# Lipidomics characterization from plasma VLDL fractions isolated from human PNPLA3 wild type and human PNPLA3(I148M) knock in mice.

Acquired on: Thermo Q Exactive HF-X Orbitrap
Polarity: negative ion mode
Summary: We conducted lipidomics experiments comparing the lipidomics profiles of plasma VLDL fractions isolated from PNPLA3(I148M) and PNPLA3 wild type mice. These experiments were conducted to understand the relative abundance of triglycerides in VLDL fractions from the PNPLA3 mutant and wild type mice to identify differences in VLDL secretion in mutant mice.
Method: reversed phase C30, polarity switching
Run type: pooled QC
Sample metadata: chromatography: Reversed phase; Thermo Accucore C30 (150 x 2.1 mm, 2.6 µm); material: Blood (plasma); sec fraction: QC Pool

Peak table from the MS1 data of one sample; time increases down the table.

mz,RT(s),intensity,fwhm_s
212.9788,1505,2.3e5,136
248.9491,1506,2.5e5,5
584.8410,1506,1.2e5,36
525.4905,1506,1.1e5,19
384.9482,1506,1.1e5,17
262.9894,1506,1.1e5,18
485.1622,1507,1.1e5,15
239.1293,1507,1.0e5,15
249.0017,1508,3.6e5,23
710.6771,1508,1.1e5,26
300.9760,1508,1.0e5,30
943.9806,1508,9.9e4,9
578.8695,1509,9.4e4,12
727.6489,1509,9.3e4,19
394.9762,1509,1.3e5,16
209.1543,1510,2.3e5,150
1126.0054,1510,1.0e5,10
510.8824,1510,1.0e5,25
690.9555,1510,2.3e5,13
231.0487,1510,1.1e5,15
581.5331,1510,1.1e5,13
901.9337,1510,9.8e4,4
267.0104,1510,9.6e4,14
315.1034,1510,9.0e4,4
472.9362,1511,1.3e5,38
225.1256,1511,1.2e5,3
544.9671,1511,1.1e5,70
375.1643,1511,1.1e5,8
761.7755,1511,9.8e4,3
472.9120,1511,9.3e4,12
752.7216,1511,3.9e5,150
691.6986,1511,9.2e4,8
229.1080,1511,9.1e4,8
556.8712,1512,1.4e5,26
333.9384,1512,1.0e5,11
975.9679,1512,9.4e4,4
248.8302,1512,1.2e5,23
313.0466,1512,1.2e5,42
383.3533,1512,1.2e5,9
426.4040,1512,9.0e4,9
249.1164,1513,1.1e5,24
246.9774,1513,1.2e5,82
508.8938,1513,1.1e5,7
250.1605,1513,9.5e4,9
467.9483,1514,1.4e5,2
494.8530,1514,1.1e5,19
735.7249,1514,9.4e4,8
775.7923,1514,9.1e4,5
791.7874,1514,1.0e5,7
247.9800,1514,9.2e4,7
225.1251,1515,1.2e5,6
255.1097,1515,1.0e5,16
389.0786,1515,9.6e4,5
677.6822,1515,9.1e4,11
245.9890,1515,9.1e4,28
443.3732,1516,1.0e5,9
246.1211,1518,9.8e4,10
303.1317,1518,9.2e4,7
253.0889,1519,1.9e5,7
219.1095,1519,1.2e5,7
381.1510,1519,1.5e5,7
258.1213,1520,1.9e5,7
278.1108,1520,1.4e5,15
385.1468,1520,1.2e5,8
275.1367,1520,1.1e5,7
287.0987,1520,3.2e5,12
304.1265,1520,1.2e5,13
401.1412,1520,1.2e5,9
300.1317,1520,1.1e5,8
343.1240,1520,3.5e5,11
656.8866,1520,3.2e5,6
311.0977,1520,2.0e5,5
390.8708,1520,1.6e5,10
266.9103,1520,1.3e5,8
276.1313,1520,1.2e5,6
413.1410,1520,1.1e5,7
285.9673,1520,1.1e5,14
229.1307,1520,9.3e4,8
257.1255,1520,9.3e4,17
375.1639,1521,4.1e5,5
333.1532,1521,2.2e5,5
724.8742,1521,2.0e5,6
229.9159,1521,1.7e5,12
514.8938,1521,1.6e5,5
441.1716,1521,1.3e5,7
318.1419,1521,1.3e5,6
233.1255,1521,1.1e5,7
311.1478,1521,1.1e5,7
435.8945,1521,9.9e4,10
386.1300,1521,3.3e5,7
295.0160,1521,2.1e5,5
439.8891,1521,2.0e5,6
457.2173,1521,2.0e5,5
315.1426,1521,1.9e5,6
356.1193,1521,1.7e5,7
498.9163,1521,1.5e5,5
345.1534,1521,1.5e5,5
582.8812,1521,1.5e5,5
379.1504,1521,1.4e5,7
792.8609,1521,1.4e5,6
317.9655,1521,1.2e5,8
507.8764,1521,1.2e5,5
566.9033,1521,1.1e5,5
208.0724,1521,9.8e4,16
634.8909,1521,9.8e4,7
443.1514,1522,3.1e5,7
299.1477,1522,2.7e5,7
332.9225,1522,2.3e5,5
397.1460,1522,2.3e5,6
369.1531,1522,2.1e5,4
327.1427,1522,2.1e5,5
272.1370,1522,2.1e5,5
367.9069,1522,2.0e5,8
344.1187,1522,1.8e5,6
439.1560,1522,1.8e5,4
259.1049,1522,1.8e5,6
328.9041,1522,1.7e5,5
373.1846,1522,1.4e5,5
363.0037,1522,1.4e5,5
385.1847,1522,1.4e5,6
301.1634,1522,1.4e5,5
334.8978,1522,1.3e5,7
427.2065,1522,1.3e5,5
425.1411,1522,1.3e5,5
287.1476,1522,1.2e5,6
439.2061,1522,1.2e5,4
473.2118,1522,9.9e4,4
323.1475,1522,9.5e4,4
270.1209,1522,9.5e4,8
372.1641,1522,9.4e4,5
361.1846,1522,9.3e4,6
430.9912,1522,9.0e4,6
299.9192,1522,3.6e5,11
415.1569,1522,3.2e5,6
371.1687,1522,2.5e5,6
430.9283,1522,2.2e5,5
411.1617,1522,2.0e5,8
468.8973,1522,1.9e5,4
347.1687,1522,1.8e5,6
400.9097,1522,1.8e5,5
325.1635,1522,1.7e5,5
273.0847,1522,1.5e5,8
443.2015,1522,1.3e5,5
441.2219,1522,1.2e5,4
411.2115,1522,1.1e5,4
487.2278,1522,1.1e5,6
236.1138,1522,1.1e5,5
604.8729,1522,1.1e5,6
396.8914,1522,1.1e5,7
321.1322,1522,1.0e5,5
378.9187,1523,3.8e5,6
371.9014,1523,2.6e5,7
264.9343,1523,2.3e5,6
446.9065,1523,2.1e5,6
441.1358,1523,1.5e5,7
355.1739,1523,1.5e5,5
536.8849,1523,1.3e5,4
200.9190,1523,1.2e5,15
383.1688,1523,1.2e5,5
386.1796,1523,1.2e5,7
373.1477,1523,1.2e5,6
339.1791,1523,1.1e5,6
484.1778,1523,1.1e5,5
370.1846,1523,1.0e5,6
368.1690,1523,9.9e4,5
650.8680,1523,9.5e4,6
356.1693,1523,9.4e4,7
525.2044,1523,9.1e4,5
303.9139,1523,2.7e5,7
296.1353,1523,2.4e5,4
341.1582,1523,2.2e5,6
429.1726,1523,1.9e5,8
401.1792,1523,1.2e5,5
400.1956,1523,1.0e5,6
301.1524,1523,1.0e5,6
416.1903,1523,9.5e4,5
254.9168,1523,9.5e4,4
260.9162,1524,1.5e5,5
455.2015,1524,9.8e4,5
362.8760,1524,3.8e5,9
471.9434,1524,3.2e5,10
387.1639,1524,1.5e5,6
276.9736,1524,1.2e5,5
301.8890,1524,1.1e5,10
202.9178,1524,1.0e5,20
288.9366,1525,1.7e5,7
249.0418,1526,3.5e5,6
272.9594,1526,1.2e5,6
303.8870,1527,9.6e4,12
248.9361,1529,1.0e5,4
228.9054,1529,2.2e5,5
222.8782,1530,1.8e5,7
220.8775,1530,1.6e5,3
219.8783,1530,1.5e5,4
216.8794,1530,1.2e5,4
224.8799,1530,1.1e5,6
221.8787,1530,9.7e4,6
307.9373,1531,4.1e5,2
293.8853,1531,4.0e5,2
306.1060,1531,3.9e5,3
